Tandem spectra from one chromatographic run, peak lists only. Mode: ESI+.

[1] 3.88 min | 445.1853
445.186 [100], 377.217 [25], 216.106 [8], 173.133 [16], 170.065 [13], 159.096 [33], 136.082 [15], 130.070 [8], 120.086 [18], 86.102 [29]

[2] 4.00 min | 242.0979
229.090 [11], 215.026 [21], 211.079 [8], 197.016 [40], 179.006 [33], 160.995 [21], 150.072 [7], 138.068 [7], 137.065 [100], 122.041 [19]

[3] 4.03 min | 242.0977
229.090 [11], 215.027 [15], 211.079 [10], 197.017 [39], 179.006 [34], 160.996 [26], 150.073 [8], 137.064 [100], 122.041 [15], 94.046 [7]

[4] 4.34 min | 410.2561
410.254 [96], 351.183 [26], 249.153 [76], 221.157 [22], 177.059 [25], 163.080 [17], 149.064 [19], 147.049 [18], 123.049 [100], 85.034 [56]

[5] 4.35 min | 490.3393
490.339 [100], 293.214 [18], 275.204 [7], 247.211 [5], 213.165 [5], 185.169 [8], 144.107 [6], 120.086 [11], 86.102 [6], 85.035 [12]

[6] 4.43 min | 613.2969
613.301 [70], 591.319 [27], 537.238 [11], 536.237 [30], 491.238 [12], 490.236 [28], 462.270 [20], 366.156 [30], 365.150 [100], 343.168 [44]

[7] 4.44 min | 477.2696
477.269 [100], 462.268 [8], 451.167 [9], 406.249 [20], 405.248 [84], 369.202 [10], 351.186 [23], 333.178 [10], 159.119 [8], 126.027 [15]

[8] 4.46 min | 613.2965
613.300 [78], 536.235 [42], 520.269 [23], 490.233 [26], 462.270 [60], 366.154 [40], 365.150 [100], 343.167 [35], 235.111 [28], 136.080 [25]

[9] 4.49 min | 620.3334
520.270 [52], 502.260 [42], 472.282 [64], 467.240 [47], 466.236 [97], 454.273 [72], 373.177 [84], 277.193 [73], 206.122 [100], 148.009 [41]

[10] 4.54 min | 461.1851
461.186 [100], 393.161 [13], 384.158 [11], 373.148 [13], 372.154 [14], 364.144 [12], 304.192 [17], 148.065 [13], 137.063 [14], 130.055 [19]

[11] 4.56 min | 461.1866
461.185 [100], 459.284 [12], 393.159 [12], 373.145 [16], 148.065 [36], 137.065 [30], 130.055 [57], 126.027 [16], 120.087 [19], 84.051 [27]

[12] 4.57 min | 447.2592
447.259 [100], 445.260 [5], 395.295 [4], 376.237 [20], 375.238 [86], 369.196 [4], 156.082 [6], 134.031 [5], 124.082 [7], 110.076 [6]

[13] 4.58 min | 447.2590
447.259 [100], 445.258 [5], 377.244 [6], 376.240 [23], 375.238 [97], 351.189 [6], 140.111 [5], 124.081 [5], 120.085 [5], 110.077 [8]

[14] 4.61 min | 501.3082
274.167 [11], 273.164 [54], 246.172 [21], 245.169 [100], 217.174 [42], 134.101 [20], 132.086 [13], 116.076 [19], 98.102 [33], 86.102 [11]

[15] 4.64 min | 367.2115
367.212 [100], 365.235 [10], 365.199 [12], 351.180 [8], 263.086 [7], 149.140 [8], 137.065 [8], 130.069 [9], 129.077 [7], 119.091 [9]

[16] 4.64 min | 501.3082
462.271 [36], 337.255 [40], 273.163 [57], 245.169 [100], 227.146 [22], 217.173 [58], 208.068 [22], 199.152 [26], 126.027 [47], 116.075 [21]

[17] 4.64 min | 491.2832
491.284 [100], 489.326 [5], 420.265 [17], 419.264 [69], 369.198 [9], 351.186 [10], 333.176 [4], 209.136 [4], 126.027 [3], 120.086 [4]

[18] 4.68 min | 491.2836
491.284 [100], 489.316 [6], 420.264 [19], 419.263 [77], 405.200 [4], 369.199 [6], 368.137 [9], 367.131 [15], 351.187 [11], 258.189 [5]

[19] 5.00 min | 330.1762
226.184 [9], 226.139 [14], 225.134 [100], 209.160 [8], 208.174 [26], 141.133 [14], 139.027 [17], 123.122 [8], 93.075 [8], 67.061 [6]

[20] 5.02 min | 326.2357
324.235 [91], 177.131 [26], 159.123 [31], 149.135 [27], 135.122 [40], 133.106 [73], 132.107 [45], 107.091 [38], 93.075 [41], 86.102 [100]

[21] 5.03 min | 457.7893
447.245 [10], 445.205 [8], 431.267 [10], 429.233 [8], 389.253 [100], 387.237 [7], 355.266 [17], 149.101 [17], 145.105 [7], 95.092 [7]

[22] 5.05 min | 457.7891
447.245 [12], 445.214 [9], 431.265 [13], 429.238 [9], 389.253 [100], 355.266 [31], 159.120 [12], 149.101 [15], 133.108 [11], 131.075 [13]

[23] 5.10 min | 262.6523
241.133 [20], 232.126 [67], 223.121 [100], 217.080 [19], 214.115 [51], 205.109 [23], 199.069 [17], 191.106 [23], 182.102 [15], 173.098 [15]

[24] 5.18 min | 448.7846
447.245 [100], 446.283 [7], 430.238 [10], 429.233 [35], 411.222 [6], 373.277 [6], 356.269 [6], 355.268 [23], 161.137 [7], 159.121 [10]

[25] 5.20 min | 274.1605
233.134 [24], 224.129 [100], 215.125 [85], 206.118 [35], 200.119 [21], 197.113 [15], 159.123 [21], 147.122 [15], 119.091 [16], 95.091 [19]

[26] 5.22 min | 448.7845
447.244 [100], 446.279 [9], 430.238 [8], 429.233 [32], 411.222 [8], 356.269 [7], 355.266 [29], 337.257 [6], 159.121 [11], 147.121 [6]

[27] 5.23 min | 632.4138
632.414 [100], 465.256 [20], 448.247 [11], 447.244 [40], 429.233 [15], 373.276 [12], 356.269 [9], 355.266 [39], 337.254 [7], 159.121 [6]

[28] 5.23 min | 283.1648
233.133 [30], 224.129 [100], 215.124 [62], 206.118 [41], 200.118 [13], 197.114 [16], 159.122 [20], 145.106 [14], 133.106 [11], 107.090 [12]

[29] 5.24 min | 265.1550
224.129 [100], 223.121 [31], 215.124 [45], 206.119 [31], 197.111 [33], 159.121 [30], 145.107 [25], 133.105 [25], 105.074 [31], 95.091 [30]

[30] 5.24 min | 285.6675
233.134 [35], 224.129 [100], 215.124 [72], 206.119 [37], 200.118 [10], 197.112 [16], 196.100 [11], 161.137 [12], 159.121 [16], 133.106 [10]

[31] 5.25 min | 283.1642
233.134 [21], 224.129 [100], 215.124 [64], 206.118 [39], 196.098 [14], 161.137 [13], 159.121 [18], 145.106 [10], 105.075 [13], 95.091 [12]

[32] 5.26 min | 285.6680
233.134 [46], 224.129 [100], 215.123 [81], 206.118 [45], 203.104 [13], 200.118 [12], 197.113 [13], 159.121 [17], 105.076 [12], 95.091 [11]

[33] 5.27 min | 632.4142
632.412 [100], 536.234 [31], 465.253 [23], 463.244 [12], 448.245 [17], 447.245 [38], 429.236 [15], 373.278 [23], 356.270 [14], 355.267 [48]

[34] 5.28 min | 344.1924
344.189 [7], 280.176 [7], 240.202 [8], 240.154 [18], 239.150 [100], 223.174 [12], 222.189 [41], 187.041 [21], 155.148 [12], 139.027 [16]

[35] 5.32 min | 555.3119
555.312 [100], 553.298 [7], 333.210 [12], 189.169 [14], 144.107 [14], 133.107 [7], 130.055 [19], 122.031 [6], 119.090 [10], 85.035 [13]

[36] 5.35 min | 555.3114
555.312 [100], 553.295 [9], 333.208 [30], 203.183 [8], 189.169 [11], 144.106 [12], 130.055 [25], 122.032 [9], 119.091 [8], 85.034 [19]

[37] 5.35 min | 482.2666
354.205 [13], 353.203 [63], 336.195 [17], 335.192 [100], 317.183 [30], 289.194 [24], 241.158 [7], 188.147 [8], 176.112 [26], 158.100 [11]

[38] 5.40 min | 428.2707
411.224 [16], 374.280 [10], 373.276 [39], 356.269 [27], 355.266 [100], 261.188 [10], 247.172 [14], 161.137 [13], 159.122 [11], 147.122 [14]

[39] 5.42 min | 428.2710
411.223 [13], 373.277 [12], 356.270 [25], 355.266 [100], 245.158 [6], 213.168 [7], 161.137 [5], 159.122 [5], 147.122 [6], 145.106 [5]

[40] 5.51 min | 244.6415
224.129 [100], 215.124 [37], 206.119 [40], 197.111 [38], 183.090 [28], 170.084 [66], 115.983 [27], 107.091 [32], 105.075 [51], 97.973 [33]

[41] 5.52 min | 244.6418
224.129 [100], 215.124 [25], 206.120 [25], 197.111 [29], 170.082 [39], 159.121 [25], 145.106 [38], 105.075 [51], 97.974 [40], 91.060 [36]

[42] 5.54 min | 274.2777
274.277 [100], 256.265 [21], 254.253 [15], 233.131 [10], 224.128 [24], 159.032 [14], 135.120 [13], 119.090 [11], 106.092 [11], 105.074 [14]

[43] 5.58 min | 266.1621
233.134 [31], 225.130 [16], 224.129 [100], 215.123 [36], 206.120 [27], 170.084 [34], 169.075 [18], 149.100 [16], 107.091 [18], 105.075 [27]

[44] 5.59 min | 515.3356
515.337 [100], 513.323 [16], 468.275 [10], 467.271 [58], 450.263 [10], 449.258 [56], 431.249 [39], 429.234 [8], 413.240 [22], 395.229 [8]

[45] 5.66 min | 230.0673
230.067 [100], 215.043 [10], 204.035 [7], 203.039 [9], 202.035 [91], 197.088 [7], 174.041 [16], 169.057 [38], 158.065 [35], 130.033 [8]

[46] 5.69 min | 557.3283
557.328 [100], 555.314 [8], 428.290 [5], 336.231 [10], 335.224 [37], 274.114 [6], 164.041 [7], 144.107 [9], 130.091 [9], 85.034 [15]

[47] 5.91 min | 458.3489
458.350 [100], 353.271 [11], 316.259 [9], 315.257 [23], 163.153 [8], 161.137 [9], 149.101 [17], 135.121 [12], 121.108 [10], 85.035 [30]

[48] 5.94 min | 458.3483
458.349 [100], 315.257 [25], 161.136 [11], 149.100 [29], 144.106 [9], 135.121 [13], 121.107 [9], 119.091 [9], 95.092 [9], 85.034 [38]

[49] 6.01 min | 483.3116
483.311 [100], 481.299 [7], 478.218 [13], 460.204 [11], 333.244 [11], 189.131 [10], 175.116 [4], 150.104 [5], 149.102 [23], 147.123 [5]

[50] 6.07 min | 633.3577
633.357 [100], 563.378 [9], 411.254 [7], 274.115 [5], 183.069 [4], 164.042 [5], 145.106 [4], 144.106 [8], 130.091 [8], 85.035 [10]

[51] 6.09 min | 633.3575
633.358 [100], 563.380 [12], 411.257 [10], 274.113 [7], 164.041 [5], 145.107 [5], 144.106 [10], 130.090 [13], 117.076 [5], 85.034 [16]

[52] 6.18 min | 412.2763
358.284 [22], 357.281 [100], 261.187 [11], 247.172 [11], 221.156 [10], 215.183 [14], 161.137 [11], 149.137 [11], 147.122 [13], 135.122 [12]

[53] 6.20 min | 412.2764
358.285 [27], 357.281 [100], 247.173 [13], 215.183 [14], 175.154 [9], 161.138 [13], 149.137 [12], 147.121 [13], 135.122 [14], 121.107 [10]

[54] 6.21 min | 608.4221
468.271 [4], 467.270 [19], 450.263 [12], 449.259 [44], 447.244 [5], 432.253 [5], 431.249 [19], 358.285 [28], 357.281 [100], 275.204 [4]

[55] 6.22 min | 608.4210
468.274 [5], 467.270 [16], 450.261 [13], 449.259 [42], 447.243 [7], 432.253 [5], 431.249 [19], 358.285 [26], 357.282 [100], 339.270 [4]

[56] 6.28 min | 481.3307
481.331 [100], 437.266 [6], 398.274 [3], 397.273 [9], 308.287 [4], 307.286 [34], 306.282 [99], 299.260 [4]

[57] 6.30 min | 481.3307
481.331 [100], 450.264 [4], 437.266 [6], 398.276 [3], 397.272 [9], 308.288 [3], 307.286 [26], 306.282 [66], 299.262 [5], 184.078 [5]

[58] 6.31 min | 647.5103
298.251 [7], 297.247 [33], 280.239 [24], 279.235 [100], 262.228 [6], 261.226 [21], 243.216 [5], 123.121 [6], 109.106 [9], 95.090 [9]

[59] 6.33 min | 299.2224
299.222 [100], 257.168 [7], 185.136 [7], 147.124 [7], 145.108 [7], 135.121 [7], 133.070 [8], 121.104 [6], 105.075 [10], 91.059 [10]

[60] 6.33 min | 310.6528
284.045 [12], 266.036 [100], 248.026 [50], 240.058 [21], 238.043 [26], 230.017 [29], 222.049 [27], 220.031 [27], 202.021 [20], 186.026 [17]

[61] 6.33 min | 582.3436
356.269 [26], 355.265 [73], 337.255 [3], 245.160 [4], 193.072 [11], 192.070 [94], 175.061 [9], 174.059 [59], 147.067 [9], 146.065 [100]

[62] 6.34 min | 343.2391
341.362 [19], 335.192 [100], 325.226 [52], 266.037 [23], 247.091 [46], 229.072 [20], 157.104 [19], 133.105 [18], 119.092 [30], 109.108 [29]

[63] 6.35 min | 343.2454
343.248 [100], 335.193 [3], 325.222 [4], 302.220 [2], 247.085 [2], 229.077 [2], 169.062 [2], 121.108 [2], 107.092 [3], 105.078 [2]

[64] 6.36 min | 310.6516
266.037 [100], 248.026 [60], 240.058 [25], 238.041 [31], 230.016 [21], 222.049 [20], 220.031 [28], 204.037 [17], 202.022 [23], 147.121 [14]

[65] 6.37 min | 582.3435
356.269 [22], 355.266 [67], 247.174 [4], 245.159 [7], 193.072 [9], 192.070 [85], 175.062 [10], 174.060 [63], 147.068 [10], 146.065 [100]

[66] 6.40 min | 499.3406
499.341 [100], 497.804 [21], 497.317 [77], 462.304 [3], 461.793 [7], 461.292 [16], 433.277 [3], 333.245 [4], 195.009 [6], 184.076 [3]

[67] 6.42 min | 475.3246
475.326 [100], 473.327 [6], 449.261 [9], 439.280 [5], 431.250 [6], 337.279 [4], 306.282 [22], 189.131 [4], 149.101 [5], 123.121 [4]

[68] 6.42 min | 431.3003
431.300 [100], 412.331 [10], 411.327 [34], 303.235 [11], 255.215 [10], 161.136 [10], 159.123 [11], 147.121 [14], 145.106 [12], 107.090 [10]

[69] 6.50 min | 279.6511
216.984 [22], 198.972 [32], 184.078 [100], 180.962 [24], 154.946 [22], 136.937 [32], 131.007 [18], 125.005 [28], 112.996 [30], 104.113 [60]

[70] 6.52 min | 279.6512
198.972 [31], 184.078 [100], 180.961 [30], 162.952 [21], 154.947 [25], 136.936 [26], 125.005 [27], 112.997 [28], 104.113 [40], 86.102 [20]

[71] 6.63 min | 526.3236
526.323 [100], 491.318 [8], 490.813 [20], 490.314 [35], 337.279 [5], 259.142 [4], 201.102 [4], 165.095 [16], 131.074 [16], 103.081 [4]

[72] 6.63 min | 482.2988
482.299 [100], 479.285 [7], 446.795 [17], 446.286 [21], 309.301 [18], 308.298 [76], 201.100 [9], 189.134 [7], 149.101 [10], 131.077 [15]

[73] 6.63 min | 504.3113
504.311 [100], 502.357 [12], 502.327 [6], 501.356 [21], 468.800 [18], 468.298 [40], 337.279 [9], 195.007 [8], 133.107 [6], 131.076 [20]

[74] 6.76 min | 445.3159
445.316 [100], 425.344 [3], 203.148 [1], 190.134 [1], 189.132 [7], 165.095 [8], 159.122 [1], 149.100 [12], 147.122 [1], 95.092 [1]

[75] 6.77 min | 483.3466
483.346 [100], 481.334 [12], 481.298 [4], 327.203 [2], 313.276 [2], 308.299 [3], 177.115 [2], 147.124 [1], 133.090 [5], 89.066 [5]

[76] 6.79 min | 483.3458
483.346 [100], 481.330 [12], 446.286 [1], 309.302 [2], 308.299 [4], 232.150 [1], 177.115 [1], 133.090 [4], 89.066 [2], 85.106 [1]

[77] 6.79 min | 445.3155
445.316 [100], 425.345 [3], 203.148 [5], 189.131 [17], 175.116 [6], 165.095 [6], 150.104 [3], 149.101 [27], 145.104 [4], 135.121 [3]

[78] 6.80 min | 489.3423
489.342 [100], 487.376 [22], 487.272 [2], 486.350 [1], 445.225 [2], 419.188 [2], 165.094 [2], 137.066 [1], 109.106 [3]

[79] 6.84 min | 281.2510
147.121 [47], 133.106 [39], 121.106 [36], 119.091 [38], 109.107 [44], 107.090 [37], 97.107 [36], 95.091 [100], 83.092 [50], 81.076 [62]

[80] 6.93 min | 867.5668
867.565 [100], 796.543 [1], 795.545 [2], 421.239 [1], 132.079 [1], 131.075 [2]

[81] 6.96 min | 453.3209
453.315 [100], 317.249 [3], 191.113 [7], 165.095 [7], 151.079 [7], 149.138 [4], 137.063 [5], 135.122 [6], 121.107 [3], 115.042 [16]

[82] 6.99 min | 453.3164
453.316 [100], 389.216 [8], 165.096 [13], 162.030 [13], 151.081 [7], 137.064 [19], 135.121 [7], 121.107 [9], 119.090 [11], 115.042 [13]

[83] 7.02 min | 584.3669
584.367 [100], 549.357 [6], 548.858 [13], 548.356 [24], 177.115 [3], 133.091 [5], 131.075 [12], 117.096 [3], 103.082 [3], 89.066 [4]

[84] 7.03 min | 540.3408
540.340 [100], 525.397 [3], 505.332 [5], 504.832 [11], 504.329 [20], 177.117 [4], 133.090 [10], 131.075 [10], 117.096 [2], 89.066 [7]

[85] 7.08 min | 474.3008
474.300 [100], 439.297 [6], 438.795 [18], 438.292 [34], 230.123 [3], 189.132 [2], 165.095 [6], 135.122 [3], 131.075 [6], 109.107 [2]

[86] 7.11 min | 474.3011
474.301 [100], 439.286 [4], 438.793 [14], 438.291 [28], 189.131 [4], 165.095 [9], 149.101 [5], 133.108 [4], 131.077 [5], 117.096 [6]

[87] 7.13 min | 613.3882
613.388 [100], 578.383 [8], 577.878 [19], 577.376 [25], 441.345 [2], 327.179 [1], 319.228 [2], 189.117 [2], 131.075 [20], 103.081 [3]

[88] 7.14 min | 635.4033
635.401 [100], 632.454 [5], 600.393 [7], 599.893 [14], 599.389 [21], 189.114 [2], 132.078 [3], 131.076 [15], 117.095 [4], 103.082 [3]

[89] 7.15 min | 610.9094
578.384 [12], 577.881 [59], 577.377 [100], 311.221 [8], 189.115 [10], 175.137 [8], 132.079 [8], 131.075 [73], 117.096 [9], 103.080 [7]

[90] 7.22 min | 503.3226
503.322 [100], 501.355 [8], 501.314 [3], 500.385 [2], 500.348 [3], 468.317 [9], 467.814 [27], 467.312 [49], 175.137 [2], 131.074 [5]

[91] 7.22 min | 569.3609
569.362 [100], 540.861 [2], 540.359 [2], 533.853 [3], 533.350 [3], 477.270 [1], 419.223 [1], 361.188 [2], 175.137 [2], 117.097 [4]

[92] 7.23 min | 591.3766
591.375 [100], 555.867 [3], 555.363 [3], 521.290 [2], 405.214 [2], 191.111 [3], 175.081 [4], 151.079 [13], 131.075 [3], 117.097 [3]

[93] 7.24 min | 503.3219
503.322 [100], 501.356 [4], 468.812 [2], 468.314 [7], 467.813 [25], 467.312 [42], 230.118 [2], 164.044 [2], 131.076 [6], 122.032 [5]

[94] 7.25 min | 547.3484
547.349 [100], 518.345 [2], 511.337 [3], 505.319 [2], 487.281 [4], 375.198 [2], 236.081 [1], 131.075 [2], 117.094 [2], 103.045 [1]

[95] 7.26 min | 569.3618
569.361 [100], 540.863 [2], 540.358 [2], 533.355 [2], 477.268 [1], 419.230 [2], 175.139 [2], 165.097 [4], 142.945 [2], 117.096 [2]

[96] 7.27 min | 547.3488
547.348 [100], 523.327 [2], 518.848 [2], 518.343 [2], 511.337 [3], 487.280 [4], 433.240 [3], 184.076 [3], 117.094 [2], 104.111 [3]

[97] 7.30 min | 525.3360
525.335 [100], 506.367 [5], 496.841 [3], 496.333 [4], 389.219 [2], 341.307 [8], 185.081 [3], 184.077 [66], 125.005 [3], 104.112 [16]

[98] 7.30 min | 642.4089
642.410 [100], 607.400 [9], 606.902 [17], 606.400 [20], 470.370 [3], 469.367 [11], 465.371 [3], 165.095 [7], 131.075 [24], 117.096 [4]

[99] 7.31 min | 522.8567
506.343 [3], 496.835 [6], 496.333 [10], 389.215 [4], 341.308 [7], 185.082 [5], 184.078 [100], 175.136 [4], 125.004 [5], 104.113 [19]

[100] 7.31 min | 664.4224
664.421 [100], 661.467 [3], 661.402 [3], 629.409 [5], 628.920 [10], 628.412 [17], 337.276 [3], 131.076 [17], 117.096 [3], 103.082 [3]

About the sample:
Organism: Mus musculus
Instrument: impact
Preparation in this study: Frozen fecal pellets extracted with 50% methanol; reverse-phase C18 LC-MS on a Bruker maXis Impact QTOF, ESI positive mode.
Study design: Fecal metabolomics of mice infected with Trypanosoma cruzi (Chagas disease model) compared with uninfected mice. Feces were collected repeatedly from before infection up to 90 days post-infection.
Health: Chagas disease (infected)
Material: feces
Time: day 10 post-infection
Treatment: Trypanosoma cruzi infection (CL+Luc)
Method: LC-MS C18 positive ESI, maXis Impact
Infection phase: post
Extract: 50% methanol
Latitude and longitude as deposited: 32.84 N, 117.26 W
